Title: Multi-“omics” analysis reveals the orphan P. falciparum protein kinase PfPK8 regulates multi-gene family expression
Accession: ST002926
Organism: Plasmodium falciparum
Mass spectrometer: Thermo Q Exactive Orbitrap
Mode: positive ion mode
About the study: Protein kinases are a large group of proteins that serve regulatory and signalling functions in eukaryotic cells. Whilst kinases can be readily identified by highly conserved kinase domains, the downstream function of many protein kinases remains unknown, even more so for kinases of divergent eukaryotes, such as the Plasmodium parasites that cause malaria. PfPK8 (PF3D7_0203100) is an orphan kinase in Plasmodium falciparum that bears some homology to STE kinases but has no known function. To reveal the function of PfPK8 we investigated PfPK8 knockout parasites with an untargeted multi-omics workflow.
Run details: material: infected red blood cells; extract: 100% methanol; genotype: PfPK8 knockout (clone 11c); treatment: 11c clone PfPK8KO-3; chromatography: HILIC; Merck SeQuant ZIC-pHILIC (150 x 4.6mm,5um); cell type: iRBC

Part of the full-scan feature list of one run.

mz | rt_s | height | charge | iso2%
361.171 | 719 | 1.6e5 | - | -
169.058 | 720 | 2.0e5 | - | -
177.091 | 720 | 1.5e5 | - | -
138.055 | 720 | 1.4e5 | - | -
147.076 | 721 | 5.4e5 | - | -
246.134 | 722 | 1.9e5 | - | -
297.119 | 723 | 2.7e5 | - | -
275.111 | 723 | 1.4e5 | - | -
162.076 | 723 | 1.2e5 | - | -
289.049 | 724 | 4.9e5 | - | -
405.569 | 724 | 2.3e5 | - | -
307.060 | 725 | 1.5e5 | - | -
449.689 | 725 | 1.2e5 | - | -
270.145 | 726 | 2.9e5 | - | -
506.225 | 728 | 4.4e5 | - | -
204.087 | 728 | 2.3e5 | - | -
300.706 | 728 | 1.1e5 | - | -
832.113 | 728 | 1.1e5 | - | -
810.132 | 729 | 3.1e5 | 1 | -
174.039 | 729 | 1.3e5 | - | -
274.092 | 730 | 2.1e5 | - | -
247.129 | 731 | 9.6e5 | 1 | -
218.113 | 731 | 2.2e5 | - | -
507.227 | 731 | 1.1e5 | - | -
243.109 | 732 | 3.0e5 | - | -
334.259 | 734 | 1.3e5 | - | -
198.124 | 734 | 1.1e5 | - | -
155.107 | 734 | 1.0e5 | - | -
152.044 | 735 | 2.8e5 | - | -
339.753 | 735 | 1.2e5 | - | -
152.073 | 735 | 1.1e5 | - | -
143.045 | 737 | 6.7e5 | - | -
251.164 | 737 | 2.8e5 | - | -
230.066 | 737 | 2.6e5 | - | -
391.182 | 737 | 2.5e5 | - | -
348.774 | 737 | 1.6e5 | - | -
307.212 | 737 | 1.6e5 | - | -
248.076 | 737 | 1.5e5 | - | -
143.070 | 737 | 1.3e5 | - | -
186.136 | 737 | 1.2e5 | - | -
